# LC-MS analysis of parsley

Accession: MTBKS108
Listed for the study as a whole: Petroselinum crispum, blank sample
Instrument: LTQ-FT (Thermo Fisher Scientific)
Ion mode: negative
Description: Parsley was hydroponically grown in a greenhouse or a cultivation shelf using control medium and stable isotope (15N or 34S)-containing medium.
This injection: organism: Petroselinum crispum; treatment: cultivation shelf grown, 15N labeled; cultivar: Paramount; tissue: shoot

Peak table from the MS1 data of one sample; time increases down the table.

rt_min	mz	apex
56.19	943.2686	4.3e4
56.19	558.5870	3.3e4
56.22	690.9398	9.5e4
56.22	789.6396	6.0e4
56.22	1205.3381	4.3e4
56.22	502.5036	4.1e4
56.22	1173.1848	3.2e4
56.25	518.4666	1.1e5
56.25	671.9695	8.1e4
56.25	1423.3650	8.0e4
56.25	674.4886	7.2e4
56.25	520.7170	6.9e4
56.25	479.8539	6.8e4
56.25	1343.9046	6.7e4
56.25	1144.2917	6.2e4
56.25	516.2354	5.8e4
56.25	450.5071	5.7e4
56.25	520.3408	5.4e4
56.25	560.7624	5.4e4
56.25	449.9439	3.9e4
56.25	516.7298	3.8e4
56.25	450.7893	3.8e4
56.25	448.5422	3.4e4
56.29	675.7551	1.1e5
56.29	673.2268	1.1e5
56.29	995.3775	9.5e4
56.29	839.1733	9.1e4
56.29	959.3230	8.2e4
56.29	552.7488	7.7e4
56.29	615.7959	7.4e4
56.29	751.7779	6.2e4
56.29	1115.1524	5.8e4
56.29	527.0762	4.6e4
56.29	451.0722	4.6e4
56.29	368.5027	3.9e4
56.29	557.0814	3.6e4
56.29	163.0398	2.9e4
56.29	557.2055	2.9e4
56.29	325.1510	2.7e4
56.32	614.1948	1.1e5
56.32	690.9682	9.1e4
56.32	966.1314	7.2e4
56.32	1381.9007	6.5e4
56.32	1105.5326	6.3e4
56.32	611.6092	4.0e4
56.32	560.0206	3.4e4
56.32	1115.8208	2.9e4
56.32	1104.8450	2.5e4
56.32	560.1810	2.4e4
56.36	111.4279	9.6e4
56.36	557.1517	7.6e4
56.36	557.1002	5.5e4
56.36	449.3819	3.4e4
56.36	554.2695	3.2e4
56.36	557.1799	2.8e4
56.36	1115.6128	2.3e4
56.40	1116.1787	1.2e5
56.40	560.3259	1.2e5
56.40	481.1369	1.2e5
56.40	1396.8520	1.1e5
56.40	614.1668	9.9e4
56.40	1397.3552	6.7e4
56.40	1115.0613	6.4e4
56.40	841.1347	6.0e4
56.40	840.1522	6.0e4
56.40	1126.9088	5.8e4
56.40	564.7225	5.7e4
56.40	1115.4614	4.8e4
56.40	1114.6854	4.6e4
56.40	517.5965	4.5e4
56.40	1117.3460	4.4e4
56.40	557.1565	4.2e4
56.40	1114.9261	3.9e4
56.40	517.4726	3.8e4
56.40	1116.6391	3.2e4
56.40	263.2228	3.1e4
56.40	1115.5874	2.6e4
56.40	562.6620	2.4e4
56.40	1115.5615	2.3e4
56.44	846.0784	9.7e4
56.44	563.8374	9.7e4
56.44	847.0741	9.6e4
56.44	613.6955	7.9e4
56.44	349.0930	7.6e4
56.44	1115.1214	6.9e4
56.44	519.5896	6.5e4
56.44	481.7811	5.9e4
56.44	480.1737	5.7e4
56.44	517.3485	5.5e4
56.44	557.0969	4.9e4
56.44	564.2798	4.4e4
56.44	1114.9861	3.7e4
56.44	1116.4278	3.7e4
56.44	1103.8607	3.6e4
56.44	565.6101	3.6e4
56.44	371.5369	3.3e4
56.44	557.0653	3.0e4
56.44	557.0748	2.6e4
56.48	610.5719	1.1e5
56.48	518.8404	1.1e5
